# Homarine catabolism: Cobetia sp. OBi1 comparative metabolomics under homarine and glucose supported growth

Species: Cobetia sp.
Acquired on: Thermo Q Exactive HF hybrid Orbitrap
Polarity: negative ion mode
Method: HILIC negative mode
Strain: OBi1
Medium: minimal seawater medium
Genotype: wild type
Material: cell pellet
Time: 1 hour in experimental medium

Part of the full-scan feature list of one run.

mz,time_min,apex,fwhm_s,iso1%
643.182,12.41,2.9e4,7,-
375.131,12.42,2.8e5,13,-
389.126,12.42,8.4e4,11,-
212.131,12.42,7.5e4,6,-
355.153,12.42,7.2e4,12,-
237.028,12.44,1.2e5,15,-
93.000,12.44,4.8e4,97,-
326.091,12.46,7.0e4,16,-
112.039,12.46,4.0e4,65,-
227.057,12.48,4.2e4,12,-
258.921,12.48,3.4e4,10,-
368.052,12.52,1.0e5,11,-
144.974,12.52,1.0e5,54,-
203.067,12.52,7.5e4,12,-
84.989,12.52,3.2e4,37,-
300.904,12.52,3.2e4,21,-
185.010,12.52,3.0e4,8,-
122.966,12.53,7.3e4,26,-
235.121,12.53,4.2e4,31,-
128.009,12.53,3.3e4,73,-
162.959,12.55,1.4e5,26,-
426.022,12.55,7.2e4,19,-
185.003,12.55,6.8e4,13,-
180.957,12.55,6.0e4,14,-
134.864,12.55,2.9e4,37,-
100.984,12.57,2.9e5,19,-
229.012,12.57,1.5e5,22,-
140.965,12.57,5.9e4,52,-
194.067,12.57,3.8e4,16,-
194.939,12.58,2.3e5,30,-
80.011,12.58,1.3e5,133,-
166.957,12.58,8.6e4,62,-
234.932,12.58,6.4e4,29,-
179.056,12.58,5.1e4,27,-
423.030,12.58,3.9e4,30,-
204.913,12.58,3.8e4,31,-
61.008,12.58,3.0e4,10,-
431.007,12.60,4.5e4,17,-
176.928,12.60,3.1e4,35,-
181.013,12.60,2.9e4,6,-
